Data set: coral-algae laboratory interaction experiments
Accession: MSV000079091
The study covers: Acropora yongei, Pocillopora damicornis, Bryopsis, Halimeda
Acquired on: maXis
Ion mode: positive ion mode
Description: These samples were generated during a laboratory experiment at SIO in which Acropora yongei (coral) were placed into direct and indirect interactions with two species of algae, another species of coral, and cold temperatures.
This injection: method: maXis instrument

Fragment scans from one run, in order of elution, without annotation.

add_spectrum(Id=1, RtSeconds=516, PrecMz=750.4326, peaks=[(173.0870, 36), (184.0751, 70), (185.0715, 23), (213.1190, 30), (239.1247, 23), (279.2757, 32), (281.1828, 25), (288.9233, 30), (349.2414, 30), (353.2283, 30), (386.2508, 25), (390.3011, 23), (391.2821, 33), (413.2945, 40), (417.2854, 24), (431.3157, 29), (458.8832, 42), (477.3666, 25), (549.7819, 26), (552.7507, 26), (578.5101, 29), (579.7828, 34), (589.7397, 27), (597.3298, 24), (610.6839, 38), (619.6043, 27), (677.1468, 23), (709.3734, 92), (709.3840, 100), (709.4693, 34), (710.3734, 80), (711.3763, 66), (712.3861, 80), (712.8541, 23), (713.4094, 28), (721.4742, 29)])

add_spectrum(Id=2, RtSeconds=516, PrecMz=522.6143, peaks=[(135.1136, 61), (168.1012, 69), (185.1093, 71), (195.0394, 49), (236.1579, 40), (292.9078, 38), (294.2193, 49), (295.2126, 48), (299.9077, 47), (328.8525, 32), (330.2059, 51), (336.2669, 45), (341.2142, 43), (342.2433, 38), (344.8376, 38), (347.2416, 57), (348.2018, 36), (381.2034, 47), (385.2395, 45), (386.2469, 55), (389.8383, 38), (396.0020, 83), (400.3263, 44), (415.8448, 58), (428.7224, 60), (436.2142, 35), (438.7551, 42), (442.7496, 42), (443.2099, 52), (452.3181, 56), (464.2096, 45), (479.2613, 100), (504.4958, 64), (517.2717, 32), (520.3466, 32), (520.5734, 44)])

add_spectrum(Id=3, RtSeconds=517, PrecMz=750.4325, peaks=[(103.0316, 43), (174.1296, 26), (184.0657, 100), (191.1108, 39), (217.0142, 25), (222.1552, 30), (244.1467, 25), (258.2849, 25), (330.8854, 35), (363.2263, 25), (365.1879, 25), (380.2451, 30), (391.1190, 25), (391.3431, 40), (401.2576, 30), (413.9090, 28), (425.8249, 31), (433.3163, 25), (496.2415, 32), (522.8029, 32), (544.7028, 26), (570.7794, 25), (592.0739, 27), (601.2282, 29), (601.7501, 25), (606.5831, 25), (619.7229, 25), (653.2111, 26), (701.5707, 28), (709.3789, 92), (709.4573, 55), (710.3968, 59), (711.3723, 42), (711.3942, 75), (712.3898, 67), (746.5718, 25)])

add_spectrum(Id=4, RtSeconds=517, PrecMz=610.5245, peaks=[(92.0664, 56), (98.9200, 70), (110.1035, 56), (123.1115, 69), (127.1458, 63), (151.1379, 77), (168.1089, 56), (191.1027, 60), (192.1155, 91), (224.9197, 64), (235.1780, 86), (239.2445, 87), (249.1520, 67), (267.2214, 57), (276.2732, 66), (287.1483, 64), (294.1817, 60), (295.1890, 71), (302.8794, 83), (304.1194, 60), (354.3351, 66), (355.2713, 57), (405.1901, 77), (406.8366, 67), (415.1720, 57), (434.8241, 100), (435.2554, 74), (441.3449, 59), (454.8502, 59), (461.3310, 67), (479.2101, 59), (481.3058, 63), (537.2115, 73), (546.3931, 60), (608.3522, 74), (608.4355, 69)])

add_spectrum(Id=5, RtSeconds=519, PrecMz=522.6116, peaks=[(124.0842, 57), (181.0180, 58), (203.9551, 83), (220.9363, 72), (225.0393, 48), (237.0786, 68), (257.2765, 49), (264.1366, 57), (270.9462, 82), (288.0725, 65), (302.8728, 65), (307.9701, 55), (322.8593, 55), (322.8843, 66), (328.1141, 60), (333.1246, 82), (339.1939, 80), (341.2402, 52), (346.0943, 71), (388.8501, 52), (392.8633, 55), (394.9112, 62), (403.2758, 51), (405.1756, 52), (405.2268, 72), (408.2820, 68), (431.1881, 80), (433.2010, 88), (460.8107, 71), (462.2800, 72), (474.7989, 58), (479.2585, 48), (479.3021, 86), (504.4115, 48), (520.3606, 54), (520.5602, 100)])

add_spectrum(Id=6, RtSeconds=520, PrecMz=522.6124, peaks=[(162.1132, 69), (170.9956, 73), (172.9485, 73), (173.1001, 77), (200.0582, 79), (217.0554, 92), (227.1408, 79), (240.9205, 77), (261.1721, 96), (267.1338, 83), (297.1527, 77), (300.8864, 69), (306.8683, 98), (321.1573, 90), (322.1057, 81), (322.8691, 75), (325.2248, 69), (327.1710, 73), (353.0192, 67), (353.2396, 85), (357.1440, 71), (357.1778, 63), (373.3142, 83), (389.3205, 67), (394.8754, 73), (411.8126, 83), (433.2959, 96), (450.6918, 71), (453.2693, 63), (453.4565, 63), (461.2758, 75), (464.3408, 88), (476.3205, 100), (485.9978, 94), (520.5917, 83), (520.7051, 75)])

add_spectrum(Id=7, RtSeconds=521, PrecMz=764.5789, peaks=[(98.9753, 7), (104.1181, 9), (125.0047, 7), (147.0773, 10), (175.8442, 6), (183.1719, 6), (184.0755, 100), (185.0728, 19), (186.0706, 10), (186.0923, 12), (315.0576, 8), (315.0999, 10), (376.8599, 7), (399.2325, 8), (424.8977, 6), (446.2784, 9), (459.7987, 6), (460.8139, 7), (464.7831, 9), (570.8690, 6), (583.5413, 8), (602.8032, 7), (612.7335, 6), (621.2228, 7), (631.0433, 6), (635.3459, 6), (652.7023, 7), (660.8190, 6), (670.7302, 6), (688.7167, 6), (709.4968, 6), (710.5245, 7), (761.4124, 6), (761.5302, 6), (762.5539, 6), (764.5717, 14)])

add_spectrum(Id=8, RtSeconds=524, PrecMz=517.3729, peaks=[(111.1136, 85), (122.9783, 96), (132.1053, 87), (158.9768, 75), (161.0240, 90), (172.1206, 81), (178.0846, 92), (185.0201, 83), (243.1041, 46), (263.2002, 52), (319.1935, 65), (326.0248, 85), (338.2203, 60), (343.2003, 60), (355.2115, 48), (359.6545, 56), (361.1756, 71), (366.2717, 62), (381.2811, 56), (382.8451, 83), (382.8705, 100), (388.8184, 63), (401.3095, 69), (402.3019, 65), (409.3390, 98), (417.2611, 65), (433.9831, 69), (435.2722, 87), (436.8166, 69), (450.8015, 69), (454.7316, 65), (485.3185, 52), (499.3585, 73), (505.1660, 58), (514.3907, 83), (515.4059, 85)])

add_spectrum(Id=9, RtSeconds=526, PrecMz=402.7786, peaks=[(81.9103, 17), (95.0917, 17), (97.1051, 18), (104.1121, 20), (125.0007, 17), (162.9445, 14), (171.1411, 18), (175.0569, 18), (184.0854, 22), (207.0700, 16), (208.1041, 21), (215.1038, 24), (223.0510, 19), (261.1525, 17), (283.2562, 18), (283.3003, 20), (292.8974, 17), (313.1392, 19), (331.1566, 16), (341.1771, 100), (341.2323, 18), (342.1884, 70), (385.2710, 14), (386.8369, 16), (388.3165, 18), (390.2621, 17), (400.3857, 16), (401.2592, 26)])

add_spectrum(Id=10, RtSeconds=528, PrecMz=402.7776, peaks=[(105.0659, 10), (155.8787, 9), (158.9669, 12), (159.0697, 11), (162.9547, 9), (166.0714, 10), (168.0550, 16), (172.1207, 10), (180.0482, 9), (184.0650, 13), (209.1152, 12), (212.9305, 17), (234.0120, 10), (237.0817, 14), (240.2700, 10), (252.1583, 12), (268.9894, 9), (283.2624, 10), (286.1960, 9), (291.1990, 9), (295.1718, 11), (297.8867, 9), (303.8459, 11), (313.2435, 9), (324.1681, 9), (340.9171, 11), (341.1813, 100), (342.1807, 41), (345.2404, 10), (359.1873, 13), (360.1941, 15), (385.2626, 11), (401.1990, 14), (401.2660, 20), (402.7771, 14)])

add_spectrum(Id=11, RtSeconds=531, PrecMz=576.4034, peaks=[(131.0786, 22), (177.1143, 26), (180.0796, 21), (197.0320, 24), (222.0924, 27), (233.1360, 21), (276.1802, 23), (279.1520, 24), (313.1332, 26), (315.1771, 28), (341.1765, 82), (389.3094, 21), (390.3036, 41), (402.7647, 100), (403.2722, 89), (403.7648, 27), (404.2091, 24), (404.7249, 25), (404.9089, 29), (406.8115, 28), (414.8914, 21), (442.8069, 22), (461.8723, 22), (464.3505, 37), (466.3911, 26), (468.8030, 21), (482.8368, 21), (492.7518, 25), (515.7654, 25), (524.2365, 21), (535.2971, 23), (536.8093, 33), (571.8900, 23), (573.4065, 27), (573.4413, 26), (574.4222, 27)])

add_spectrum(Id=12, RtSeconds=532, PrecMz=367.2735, peaks=[(101.0671, 62), (105.0696, 51), (110.0575, 73), (123.0363, 69), (124.0728, 55), (138.0900, 44), (141.0616, 75), (161.1271, 56), (173.1364, 62), (179.1498, 32), (186.9122, 54), (191.1876, 66), (192.0711, 45), (208.0064, 51), (209.0716, 25), (229.8722, 75), (275.1666, 46), (282.3069, 34), (282.8769, 62), (283.1460, 25), (297.0561, 72), (300.8823, 70), (301.8832, 39), (302.3186, 39), (302.8893, 100), (304.1466, 25), (323.2210, 52), (324.2460, 35), (324.3176, 92), (327.2242, 58), (331.2321, 52), (365.2520, 41)])

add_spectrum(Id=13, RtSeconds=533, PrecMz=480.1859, peaks=[(105.9478, 8), (123.0848, 6), (146.9471, 6), (147.0445, 6), (166.0629, 6), (203.0824, 8), (218.8885, 16), (220.8947, 15), (220.9209, 8), (221.9120, 6), (227.9590, 7), (228.7372, 10), (228.8857, 20), (230.8821, 14), (233.1059, 7), (235.0679, 6), (251.0854, 8), (259.1400, 7), (280.1863, 8), (281.7927, 8), (282.9634, 7), (285.9733, 6), (296.1966, 6), (301.1923, 29), (302.2015, 12), (303.1970, 27), (313.2251, 8), (365.1877, 8), (394.8152, 6), (411.1664, 7), (439.1463, 100), (440.1436, 30), (441.1446, 46), (441.2304, 7), (442.1541, 20), (443.1421, 13)])

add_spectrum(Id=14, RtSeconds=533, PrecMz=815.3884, peaks=[(183.2203, 19), (184.0747, 100), (184.1041, 14), (185.0865, 17), (191.1354, 23), (204.0389, 30), (286.2356, 14), (297.0321, 14), (315.6895, 17), (364.7240, 16), (383.2511, 16), (417.3141, 15), (419.3829, 14), (491.3411, 19), (511.2561, 16), (572.7895, 15), (588.7540, 16), (598.7338, 15), (603.2277, 17), (619.4299, 14), (627.4930, 19), (632.5173, 20), (634.0834, 14), (637.4574, 24), (660.4590, 15), (667.1509, 14), (677.7562, 15), (678.5121, 14), (716.1849, 16), (755.4753, 17), (758.6769, 15), (761.4739, 56), (761.6279, 19), (762.4693, 25), (812.6024, 15), (813.5926, 14)])

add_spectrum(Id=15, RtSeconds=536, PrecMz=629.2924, peaks=[(220.9357, 86), (220.9563, 53), (226.9512, 74), (244.1557, 64), (265.1968, 58), (271.9216, 64), (288.9092, 58), (310.9140, 52), (321.2029, 50), (348.1937, 61), (349.1998, 47), (351.2984, 66), (368.2484, 42), (380.2638, 68), (386.8286, 42), (389.1666, 44), (403.2068, 58), (417.2871, 100), (418.3250, 60), (434.3509, 66), (436.1677, 53), (450.7246, 44), (468.8422, 56), (472.8501, 44), (474.8019, 82), (493.8342, 53), (495.0544, 47), (526.7508, 94), (555.5391, 55), (571.3296, 60), (585.3771, 45), (598.3923, 64), (612.5463, 68), (626.5511, 73), (627.1982, 60), (627.5617, 58)])

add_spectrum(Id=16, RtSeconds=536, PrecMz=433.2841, peaks=[(119.0964, 50), (138.9793, 52), (158.9694, 100), (163.0636, 38), (181.1753, 34), (184.9007, 40), (200.9192, 42), (265.1126, 33), (278.9032, 44), (284.8850, 41), (300.8870, 40), (302.2219, 62), (302.8858, 41), (306.3280, 27), (309.1182, 35), (309.2440, 26), (310.1187, 33), (313.1582, 32), (321.1815, 33), (323.8666, 25), (324.2281, 31), (324.8979, 50), (332.1881, 39), (335.2244, 42), (341.1862, 56), (341.2364, 50), (342.1728, 25), (349.1887, 31), (349.2370, 54), (361.2807, 33), (364.8569, 35), (368.9050, 35), (373.2058, 29), (403.1789, 30), (430.3038, 27), (430.4812, 29)])

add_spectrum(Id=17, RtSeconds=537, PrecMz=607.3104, peaks=[(145.1090, 52), (146.0494, 46), (175.0040, 42), (184.0959, 41), (185.1522, 38), (195.1056, 40), (212.1223, 71), (230.2008, 44), (251.1483, 41), (285.1568, 47), (285.2830, 45), (308.2553, 41), (323.2202, 71), (329.2415, 41), (329.7501, 38), (333.2281, 40), (340.2115, 63), (341.2408, 78), (342.2223, 74), (402.7716, 53), (452.3214, 41), (474.1132, 39), (475.3218, 43), (519.2303, 38), (547.2769, 100), (558.4435, 55), (576.3732, 43), (576.4734, 56), (579.2838, 44), (595.1245, 38), (604.4538, 49), (604.5239, 61), (605.3379, 38), (605.3907, 60), (605.4359, 45), (605.4664, 72)])

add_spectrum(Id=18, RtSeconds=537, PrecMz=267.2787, peaks=[(104.9087, 31), (110.0992, 46), (112.9991, 39), (134.1006, 38), (134.9100, 35), (145.9245, 6), (187.8920, 38), (197.0684, 36), (197.8675, 39), (207.8687, 42), (221.8467, 48), (229.8480, 100), (239.8410, 34), (241.8342, 37), (245.7363, 15), (252.1291, 46)])

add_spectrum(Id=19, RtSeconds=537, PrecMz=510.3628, peaks=[(138.1040, 35), (165.1648, 30), (166.0962, 74), (209.1117, 34), (226.9664, 41), (233.1938, 35), (302.8927, 41), (303.1591, 41), (317.0190, 37), (323.2799, 51), (327.2277, 34), (328.2571, 55), (329.2449, 50), (338.8414, 42), (366.7466, 42), (370.8664, 39), (371.1766, 39), (372.8716, 43), (373.2364, 32), (377.3692, 36), (378.8615, 37), (397.2326, 37), (419.3013, 29), (449.8047, 39), (465.3658, 33), (467.7794, 34), (468.8076, 31), (471.3207, 40), (474.0916, 37), (480.4853, 33), (490.1429, 38), (506.2244, 32), (507.3214, 40), (508.3261, 41), (508.5451, 100), (508.5806, 99)])

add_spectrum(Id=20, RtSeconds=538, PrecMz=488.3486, peaks=[(155.1740, 43), (158.9589, 36), (203.0241, 45), (222.9051, 38), (239.2471, 54), (240.9168, 44), (284.9687, 41), (285.2675, 43), (308.9015, 42), (313.8691, 39), (318.7097, 61), (321.9478, 38), (322.2547, 43), (331.2102, 52), (341.2537, 51), (343.2878, 49), (350.2444, 47), (350.8937, 50), (357.2933, 43), (363.2216, 48), (372.3188, 41), (376.8826, 41), (422.2947, 37), (423.2922, 48), (439.3997, 60), (445.2545, 42), (445.2915, 41), (449.1091, 39), (451.4717, 39), (459.3378, 43), (465.3485, 41), (477.2525, 38), (480.8556, 37), (485.2866, 45), (486.3208, 37), (486.5121, 100)])

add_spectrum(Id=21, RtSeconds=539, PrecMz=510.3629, peaks=[(129.9860, 22), (137.1290, 33), (191.1078, 24), (193.0725, 19), (227.2001, 26), (257.2948, 27), (288.9259, 19), (295.1196, 20), (308.9013, 17), (312.8766, 17), (326.8860, 17), (341.0187, 16), (371.1573, 20), (391.2164, 20), (394.8031, 30), (397.2483, 27), (406.8196, 21), (439.3039, 31), (443.1167, 27), (444.7630, 23), (445.2328, 19), (450.8678, 24), (457.2097, 29), (465.2499, 17), (471.7177, 17), (473.1135, 27), (474.2992, 25), (475.4733, 19), (507.3511, 39), (508.1137, 19), (508.2572, 28), (508.3737, 25), (508.4320, 21), (508.5501, 100), (508.5880, 43)])

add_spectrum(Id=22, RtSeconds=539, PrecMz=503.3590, peaks=[(109.1000, 65), (111.1196, 55), (122.9744, 51), (145.1042, 57), (147.1326, 51), (172.1175, 49), (200.9247, 47), (207.1011, 50), (218.0342, 46), (218.9276, 71), (220.9444, 39), (277.1791, 41), (287.2184, 52), (298.1157, 44), (301.9210, 41), (302.8856, 66), (305.2709, 36), (310.3181, 50), (315.0643, 51), (322.8592, 42), (324.8627, 100), (338.3365, 52), (363.3657, 45), (367.2188, 41), (370.9352, 37), (420.8390, 60), (443.3260, 37), (465.8290, 32), (466.7649, 41), (471.3112, 56), (471.3558, 65), (472.7763, 40), (483.2740, 41), (485.3248, 46), (501.3289, 36), (501.3957, 49)])

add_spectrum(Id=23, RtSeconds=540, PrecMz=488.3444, peaks=[(103.8932, 31), (149.0954, 34), (224.0173, 33), (282.9059, 45), (303.1219, 51), (304.2445, 33), (308.8968, 31), (321.1965, 30), (323.3268, 38), (330.9327, 30), (335.3053, 34), (338.8350, 30), (347.3492, 25), (349.3419, 24), (369.8650, 52), (375.3260, 29), (376.9378, 39), (383.1353, 32), (401.2460, 35), (402.1585, 36), (402.8126, 27), (421.1895, 27), (435.2226, 38), (445.1796, 25), (445.2719, 33), (446.2709, 29), (449.8650, 38), (450.3163, 28), (450.8312, 25), (468.7745, 39), (485.3225, 29), (485.3625, 36), (485.7963, 53), (486.3179, 26), (486.4907, 100)])

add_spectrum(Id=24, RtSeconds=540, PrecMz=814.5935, peaks=[(104.1122, 25), (184.0752, 100), (185.0827, 49), (186.0845, 31), (200.1229, 25), (201.0043, 24), (322.8699, 22), (420.9162, 37), (426.4943, 24), (433.4036, 22), (448.3734, 22), (476.2728, 30), (490.7909, 21), (502.1410, 28), (523.2989, 24), (529.2739, 21), (534.8873, 24), (594.8400, 22), (603.5417, 22), (633.7144, 29), (635.4674, 20), (635.6228, 26), (635.7932, 21), (678.4619, 25), (678.7416, 20), (680.3327, 28), (681.9517, 28), (704.8613, 20), (755.4760, 21), (759.4730, 20), (759.7689, 22), (760.4919, 33), (761.4888, 22), (810.4012, 28), (811.5739, 25), (812.5338, 24)])

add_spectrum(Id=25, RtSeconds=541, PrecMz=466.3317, peaks=[(177.1598, 76), (195.1143, 100), (223.1283, 51), (239.2446, 54), (249.1332, 52), (249.1771, 35), (266.0040, 79), (279.1627, 62), (283.2368, 56), (293.0779, 68), (294.2977, 40), (295.3047, 38), (321.2319, 41), (329.2445, 56), (329.2541, 89), (329.2961, 46), (331.2182, 98), (333.2839, 70), (336.8286, 51), (341.2435, 56), (357.9446, 49), (362.8664, 48), (373.1719, 59), (396.3066, 75), (400.2307, 59), (402.7525, 78), (412.9590, 33), (418.2606, 73), (426.4488, 86), (429.4018, 64), (434.4107, 59), (456.8283, 60), (463.3327, 60), (463.4986, 38), (464.3224, 76), (464.5179, 35)])

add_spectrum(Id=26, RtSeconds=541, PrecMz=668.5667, peaks=[(95.0879, 32), (127.1458, 35), (131.0994, 26), (133.9881, 31), (145.0518, 36), (148.0097, 35), (158.9567, 26), (164.1472, 35), (181.1569, 27), (223.1610, 29), (226.9339, 35), (235.0775, 39), (240.9204, 26), (275.0291, 32), (311.1635, 26), (326.2185, 33), (326.9012, 26), (341.1957, 33), (397.2304, 29), (403.3911, 28), (452.8129, 33), (472.7947, 32), (483.0478, 29), (487.7787, 30), (489.3651, 29), (502.2877, 28), (556.8248, 27), (558.7782, 29), (565.3306, 32), (649.3802, 27), (654.9145, 31), (665.4039, 54), (665.4417, 41), (665.5507, 29), (666.4218, 100), (666.4977, 34)])

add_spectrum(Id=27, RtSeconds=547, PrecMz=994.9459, peaks=[(104.1039, 9), (169.0537, 9), (226.9518, 9), (354.3574, 8), (382.3025, 8), (429.3192, 8), (443.3394, 10), (455.0027, 9), (475.4005, 10), (494.7100, 11), (522.5254, 11), (522.5952, 100), (523.2710, 8), (523.6018, 85), (524.5533, 10), (524.6122, 16), (526.2588, 9), (600.1608, 13), (609.3625, 10), (615.1775, 8), (619.8068, 9), (664.5455, 9), (746.5310, 10), (787.2156, 9), (788.5475, 12), (789.4988, 8), (789.5394, 13), (789.6021, 13), (790.5327, 9), (821.5488, 11), (858.0587, 13), (865.4711, 8), (870.6612, 11), (877.0970, 10), (887.1415, 9), (946.5350, 10)])

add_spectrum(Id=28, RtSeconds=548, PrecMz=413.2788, peaks=[(86.0979, 28), (109.1009, 100), (110.1068, 33), (111.1074, 24), (159.0748, 6), (172.1416, 21), (179.0673, 32), (189.0152, 25), (191.0177, 22), (218.9225, 21), (222.9089, 29), (224.9081, 11), (230.9291, 10), (249.0174, 21), (284.8892, 16), (300.8487, 9), (300.8831, 23), (301.1289, 21), (301.1902, 22), (301.9325, 18), (302.1398, 18), (303.9950, 24), (304.8518, 20), (322.8665, 24), (325.1811, 24), (325.2716, 20), (341.1705, 17), (342.8250, 11), (343.2117, 24), (353.0867, 17), (356.2843, 22), (371.1579, 11), (382.3925, 13), (410.4785, 29), (411.1232, 7), (411.3369, 14)])

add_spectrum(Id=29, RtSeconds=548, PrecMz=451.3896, peaks=[(136.9317, 30), (148.0728, 70), (156.1345, 70), (158.9594, 57), (163.1453, 91), (237.0603, 36), (242.2867, 70), (270.3019, 74), (274.9206, 53), (300.8521, 85), (321.2003, 57), (325.1999, 64), (325.2286, 38), (326.3410, 47), (341.0897, 43), (341.1741, 96), (342.1002, 25), (355.2493, 68), (367.3649, 58), (386.8493, 45), (389.2227, 100), (409.6894, 58), (413.2581, 94), (413.2634, 49), (413.2809, 77), (432.8121, 28), (449.2473, 77), (449.2835, 81), (449.4183, 36)])

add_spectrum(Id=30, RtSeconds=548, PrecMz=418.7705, peaks=[(86.0923, 40), (119.0838, 30), (124.9895, 27), (159.0071, 37), (170.1129, 25), (177.0221, 33), (195.0424, 100), (196.0377, 27), (213.0524, 28), (214.0490, 33), (227.0391, 34), (231.0590, 27), (240.9115, 27), (246.0894, 29), (246.1580, 41), (257.2224, 27), (280.9964, 30), (283.8967, 27), (300.1594, 40), (302.8849, 27), (308.8954, 25), (318.9664, 29), (331.1788, 39), (338.0342, 36), (341.1631, 34), (354.8410, 36), (359.2665, 34), (370.4504, 26), (371.2200, 29), (373.1709, 27), (389.2422, 33), (391.1706, 37), (399.8336, 27), (417.1802, 28), (417.2086, 41), (417.2696, 26)])

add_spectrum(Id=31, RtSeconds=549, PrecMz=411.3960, peaks=[(80.9452, 37), (107.0932, 50), (109.0997, 100), (110.1046, 53), (127.0742, 34), (128.9549, 43), (136.9247, 28), (140.9556, 35), (147.1091, 45), (151.1491, 35), (161.9691, 39), (162.9575, 57), (172.1234, 49), (181.0849, 46), (184.0733, 55), (184.0939, 54), (198.0724, 24), (209.1240, 44), (214.2556, 41), (277.1768, 25), (280.0807, 27), (284.0140, 46), (300.8854, 67), (319.8513, 42), (323.2310, 31), (337.1357, 26), (339.1647, 82), (341.1816, 23), (342.2069, 46), (349.2269, 37), (350.2532, 31), (371.1588, 36), (394.4255, 32)])

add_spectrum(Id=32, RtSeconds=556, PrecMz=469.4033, peaks=[(59.9538, 27), (116.0540, 78), (133.1052, 73), (135.1314, 42), (172.1092, 67), (193.8104, 41), (197.9761, 48), (218.1688, 66), (223.0947, 58), (230.9309, 61), (242.2729, 48), (259.1185, 56), (268.0659, 67), (295.2180, 47), (309.3131, 42), (319.1884, 63), (321.1949, 44), (323.3650, 83), (330.8768, 48), (340.8528, 78), (343.7404, 36), (380.4684, 45), (399.1942, 77), (403.1978, 52), (406.7948, 69), (409.2405, 41), (422.4901, 78), (423.2628, 44), (429.8244, 75), (454.9500, 55), (466.3174, 83), (466.5106, 72), (466.5579, 72), (467.2195, 38), (467.5407, 100)])

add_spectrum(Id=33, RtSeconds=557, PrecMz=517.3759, peaks=[(67.0040, 55), (123.0492, 48), (125.1356, 92), (169.9695, 42), (177.1671, 99), (286.3123, 56), (303.1586, 48), (307.1596, 55), (341.0990, 48), (355.7649, 77), (364.0628, 53), (369.7830, 62), (382.3012, 42), (384.8166, 41), (385.8313, 55), (398.8900, 56), (404.8164, 44), (439.4241, 41), (447.3417, 44), (450.2387, 44), (485.3216, 62), (486.3201, 42), (500.2648, 42), (502.2902, 59), (502.5843, 38), (510.4371, 56), (514.4127, 100), (514.4849, 40), (515.3475, 60), (515.4016, 41), (515.4940, 56), (515.5301, 44)])

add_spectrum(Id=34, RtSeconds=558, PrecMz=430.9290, peaks=[(90.9819, 63), (99.0463, 34), (121.1643, 30), (158.9628, 100), (159.1192, 36), (160.1140, 31), (161.0209, 28), (184.0720, 33), (191.0197, 31), (194.9944, 22), (226.9537, 27), (285.2606, 27), (285.2942, 19), (299.1841, 36), (300.8753, 27), (300.9016, 37), (301.8932, 27), (301.9899, 8), (311.2892, 42), (311.3274, 33), (322.8651, 19), (325.9555, 14), (328.2280, 7), (337.0320, 13), (341.1691, 19), (346.8516, 31), (355.1467, 24), (373.2361, 25), (383.1962, 10), (387.7202, 30), (402.0095, 27), (429.2852, 27), (429.3325, 19)])

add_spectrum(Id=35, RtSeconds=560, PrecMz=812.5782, peaks=[(110.0201, 28), (120.9875, 30), (179.0677, 26), (183.1103, 27), (184.0733, 59), (185.0660, 26), (185.0850, 44), (186.0916, 34), (315.2239, 30), (369.2533, 26), (381.3199, 23), (383.2130, 32), (422.4143, 27), (476.3550, 30), (488.8508, 26), (575.4679, 31), (587.8341, 27), (619.1738, 41), (627.7622, 38), (629.4597, 41), (630.4869, 24), (631.4739, 27), (631.5238, 26), (656.7527, 23), (659.7675, 32), (667.7018, 28), (673.2927, 28), (673.6075, 28), (718.7052, 29), (751.5158, 27), (753.4762, 100), (753.7413, 25), (754.4436, 29), (754.5009, 46), (755.4694, 30), (810.5521, 40)])

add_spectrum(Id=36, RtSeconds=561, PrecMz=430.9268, peaks=[(90.9728, 48), (133.0256, 43), (158.9657, 100), (170.1595, 22), (176.1004, 13), (184.0722, 47), (220.9303, 40), (226.9603, 45), (253.1348, 32), (291.1650, 24), (305.8593, 48), (311.2830, 39), (311.3181, 50), (320.8546, 25), (341.1902, 37), (387.1386, 30), (429.2745, 26), (429.3289, 40), (429.3940, 20)])

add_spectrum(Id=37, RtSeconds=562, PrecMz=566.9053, peaks=[(64.0319, 14), (70.9523, 20), (158.9655, 59), (160.9635, 13), (207.9524, 18), (218.1113, 15), (226.1651, 15), (226.9515, 100), (228.9598, 23), (231.2252, 13), (254.2970, 15), (256.1711, 15), (259.0270, 15), (282.3176, 22), (292.9182, 12), (318.1466, 17), (350.2306, 26), (352.3771, 15), (361.8449, 18), (375.2760, 14), (379.2149, 15), (390.8475, 39), (394.2357, 14), (406.8250, 15), (416.7863, 14), (439.2969, 14), (443.3107, 18), (454.7955, 17), (462.0021, 19), (510.5474, 21), (532.3568, 19), (549.4420, 14), (560.4437, 20), (563.3704, 25), (564.3902, 17), (565.3967, 17)])

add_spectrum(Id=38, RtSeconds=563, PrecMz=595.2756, peaks=[(127.0741, 40), (167.1025, 40), (208.0029, 47), (219.2165, 46), (226.9519, 100), (240.9173, 44), (259.9299, 53), (262.2658, 49), (265.3008, 51), (273.1167, 36), (325.2102, 41), (325.8882, 50), (328.2218, 49), (329.2455, 41), (344.9076, 38), (366.8235, 54), (374.3711, 64), (398.8994, 46), (415.8690, 36), (416.8549, 61), (419.3347, 49), (422.8025, 36), (428.8622, 41), (457.3128, 36), (460.8011, 39), (461.3310, 43), (465.2809, 51), (467.2644, 36), (489.8490, 33), (520.5823, 48), (527.2766, 44), (549.2471, 63), (550.2573, 33), (593.2771, 63), (593.3584, 37), (593.4052, 78)])

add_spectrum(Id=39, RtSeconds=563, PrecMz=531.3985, peaks=[(104.9679, 54), (122.9858, 45), (162.9344, 50), (164.0784, 42), (220.0769, 51), (223.1402, 38), (240.9266, 48), (242.2894, 44), (308.3536, 61), (327.7213, 39), (329.2367, 45), (331.8481, 46), (342.2027, 67), (347.0192, 40), (352.3630, 100), (353.3534, 45), (375.3065, 52), (380.3653, 87), (382.2871, 48), (382.8432, 43), (387.3534, 50), (397.6535, 43), (398.3542, 56), (400.8435, 42), (422.7780, 48), (440.9149, 52), (446.8420, 51), (460.3792, 42), (463.3831, 43), (482.4013, 48), (501.4013, 39), (513.3270, 46), (515.3019, 54), (528.4048, 43), (529.3642, 56), (529.4078, 39)])

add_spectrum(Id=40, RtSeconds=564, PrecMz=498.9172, peaks=[(125.1414, 16), (135.0740, 20), (147.0724, 18), (158.9607, 100), (159.9632, 20), (185.0089, 17), (223.0715, 20), (224.9014, 26), (226.9609, 41), (237.2463, 19), (256.9952, 23), (299.8209, 16), (300.8673, 19), (300.8936, 18), (300.9719, 17), (302.8719, 15), (303.9074, 15), (315.1315, 25), (322.8762, 73), (323.8486, 21), (330.2739, 17), (342.8865, 14), (345.8566, 14), (361.1710, 19), (362.8520, 25), (362.8809, 29), (365.0087, 17), (412.4574, 15), (432.8108, 18), (455.3328, 13), (471.3131, 24), (495.5594, 19), (496.3729, 21), (496.5673, 27), (496.8253, 22), (497.3795, 17)])
